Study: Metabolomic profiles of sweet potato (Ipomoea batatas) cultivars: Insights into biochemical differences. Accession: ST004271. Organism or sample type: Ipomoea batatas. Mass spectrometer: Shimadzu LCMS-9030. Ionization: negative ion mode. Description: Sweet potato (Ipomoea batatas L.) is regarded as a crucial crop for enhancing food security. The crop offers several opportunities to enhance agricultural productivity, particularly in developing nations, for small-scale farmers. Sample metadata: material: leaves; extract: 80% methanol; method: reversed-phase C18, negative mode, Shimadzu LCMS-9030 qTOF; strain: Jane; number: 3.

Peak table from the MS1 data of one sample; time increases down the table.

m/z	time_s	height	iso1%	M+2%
512.6906	229	1.3e3	-	-
518.6753	229	1.1e3	50	-
517.7322	229	3.5e3	-	-
513.2016	229	1.4e3	-	-
512.6119	229	1.2e3	-	-
518.7609	229	1.1e3	-	-
515.5149	229	3.0e3	-	-
514.8555	229	1.1e3	-	-
516.8403	230	3.3e3	-	-
983.2886	230	3.1e3	51	-
516.6163	230	3.4e3	-	-
517.6445	230	2.4e3	-	-
514.9236	230	1.6e3	-	-
512.1006	230	1.0e3	-	-
847.2493	230	1.0e3	-	-
805.2043	230	3.6e3	46	-
516.3958	230	3.4e3	-	-
467.1596	230	3.4e3	26	-
381.9959	230	2.0e3	-	-
518.6079	230	1.3e3	-	-
597.1020	230	4.1e3	33	-
493.0993	230	3.8e3	27	-
725.1729	230	2.0e3	-	-
819.2202	230	1.9e3	43	-
599.1452	231	1.5e3	-	-
411.1332	231	1.3e3	-	-
565.2483	231	1.3e3	-	-
724.1616	231	1.1e3	-	-
395.1504	231	1.0e3	-	-
822.2306	231	3.9e3	-	-
301.0354	231	2.6e3	27	-
927.2601	231	1.4e3	-	-
382.9922	231	1.0e3	-	-
514.9916	231	3.8e3	-	-
515.0389	231	3.3e3	-	-
780.1523	231	1.4e3	-	-
499.1471	231	1.4e3	-	-
559.0634	231	1.3e3	-	-
262.1117	231	1.1e3	-	-
491.1202	231	2.4e3	33	-
735.1582	231	1.6e3	-	-
515.4624	231	1.4e3	-	-
979.2176	232	3.2e3	50	-
433.2084	232	3.2e3	25	-
477.1044	232	2.3e3	29	-
602.8737	232	1.1e3	-	-
897.2508	232	1.0e3	-	-
983.1223	232	4.3e3	50	26
893.2200	232	4.1e3	41	31
291.0908	232	3.5e3	-	-
601.3843	232	1.6e3	-	-
602.0462	232	1.6e3	-	-
779.1484	232	2.7e3	-	-
513.1626	232	2.7e3	-	-
602.2997	232	1.4e3	-	-
602.0548	232	1.2e3	-	-
602.6421	232	1.1e3	-	-
439.0889	233	3.3e3	26	-
515.3655	233	1.8e3	-	-
514.9540	233	1.2e3	-	-
723.1582	233	2.5e3	-	-
602.2385	233	2.0e3	-	-
601.6803	233	1.7e3	-	-
602.6128	233	1.1e3	-	-
602.7048	233	1.1e3	-	-
713.0500	233	1.5e3	-	-
439.1824	233	1.1e3	-	-
699.0953	233	3.6e3	32	-
601.8904	233	1.6e3	-	-
356.0997	233	1.1e3	-	-
602.0765	233	1.1e3	-	-
549.0897	233	3.5e3	-	-
506.1028	233	2.3e3	-	-
899.2272	233	1.5e3	-	-
173.0453	233	1.5e3	-	-
602.6703	233	1.2e3	-	-
515.6834	234	3.1e3	-	-
602.2485	234	2.4e3	42	-
514.9646	234	1.6e3	-	-
601.8390	234	1.2e3	-	-
683.1027	234	1.1e3	-	-
602.7583	234	1.1e3	-	-
605.1265	234	1.3e3	-	-
602.7887	234	1.2e3	-	-
601.4113	234	1.1e3	-	-
602.2633	234	4.0e3	-	-
607.1309	234	2.4e3	39	-
539.0875	234	1.3e3	-	-
465.0947	234	1.1e3	-	-
551.0970	234	1.8e3	52	-
579.1137	234	1.2e3	-	-
805.1666	234	1.1e3	-	-
515.9103	235	2.2e3	-	-
855.1880	235	1.6e3	-	-
955.1939	235	1.5e3	-	-
969.3073	235	1.4e3	-	-
865.1842	235	1.3e3	-	-
611.1183	235	1.2e3	-	-
922.3999	235	3.9e3	-	-
623.1031	235	2.6e3	35	-
339.1086	235	2.0e3	-	-
923.3816	235	1.6e3	-	-
601.3708	235	1.4e3	83	-
627.1096	235	1.3e3	-	-
347.0775	235	1.2e3	37	-
503.1209	235	3.4e3	-	-
869.1839	235	2.3e3	-	-
922.3659	235	2.2e3	-	-
516.3941	235	1.4e3	-	-
371.0783	235	1.2e3	-	-
863.1708	235	2.0e3	47	-
857.1967	235	1.4e3	-	-
829.0939	235	1.3e3	-	-
923.4187	235	1.1e3	-	-
596.1362	235	1.0e3	-	-
935.2302	236	2.0e3	56	-
945.2735	236	1.5e3	-	-
406.2164	236	1.5e3	48	-
923.3339	236	1.3e3	-	-
601.2477	236	2.1e3	-	-
515.2834	236	2.7e3	-	-
541.1936	236	2.4e3	-	-
958.2777	236	2.1e3	59	-
697.1691	236	2.0e3	-	-
193.1479	236	1.3e3	-	-
418.1804	236	1.1e3	-	-
504.1243	236	1.1e3	-	-
285.0404	236	3.8e3	-	-
408.0884	236	2.8e3	-	-
509.0885	236	2.3e3	-	-
956.2969	236	2.0e3	-	-
543.1333	236	1.7e3	-	-
450.2067	236	1.6e3	-	-
406.1847	236	1.6e3	-	-
709.2739	236	1.3e3	-	-
916.2083	236	1.2e3	-	-
462.2069	236	1.1e3	-	-
515.6991	237	3.0e3	-	-
649.1570	237	1.7e3	-	-
943.1992	237	1.6e3	-	-
903.1084	237	1.5e3	-	-
999.2494	237	1.5e3	-	-
895.1439	237	1.2e3	60	-
957.2748	237	4.2e3	-	-
407.1891	237	1.6e3	-	-
959.1613	237	1.1e3	50	-
542.1312	237	4.1e3	-	-
955.2938	237	3.5e3	-	-
475.2191	237	2.6e3	27	-
915.2048	237	2.5e3	-	-
507.1524	237	1.9e3	-	-
461.2040	237	3.3e3	-	-
515.6205	237	2.3e3	-	-
451.0711	238	3.6e3	31	-
585.2216	238	1.8e3	-	-
781.1638	238	1.8e3	71	-
407.1923	238	1.7e3	-	-
583.2065	238	1.3e3	-	-
561.1990	238	1.2e3	-	-
881.3002	238	1.1e3	-	-
133.0292	238	3.6e3	-	-
595.1581	238	1.7e3	-	-
132.9912	238	1.0e3	-	-
161.0241	238	3.7e3	-	-
499.1259	238	3.7e3	-	-
461.1096	238	1.7e3	-	-
498.1407	238	1.5e3	-	-
539.1806	238	1.5e3	-	-
691.1325	238	1.5e3	-	-
693.1030	238	1.4e3	-	-
134.0058	238	1.3e3	-	-
693.2788	238	2.9e3	43	-
515.0790	238	1.8e3	-	-
516.6358	238	1.7e3	-	-
365.1004	238	1.4e3	-	-
967.2026	238	1.3e3	-	-
513.1045	239	4.1e3	-	-
487.1254	239	1.6e3	-	-
134.0361	239	1.3e3	-	-
435.2240	239	2.4e3	-	-
449.1488	239	1.5e3	-	-
560.1471	239	1.2e3	-	-
631.2063	239	1.1e3	-	-
395.0083	239	4.1e3	22	-
335.0347	239	3.5e3	-	-
387.1101	239	2.8e3	-	-
263.0960	239	2.8e3	-	-
781.2030	239	2.6e3	-	-
353.0098	239	2.5e3	-	-
493.1494	239	2.4e3	-	-
515.6981	239	2.0e3	-	-
516.0604	239	1.8e3	-	-
549.3324	239	1.7e3	-	-
497.1097	239	1.2e3	-	-
500.1292	239	1.1e3	-	-
477.1047	239	3.6e3	-	-
515.8990	239	1.9e3	-	-
415.1530	239	1.7e3	-	-
515.0492	239	1.3e3	-	-
193.3453	239	1.3e3	-	-
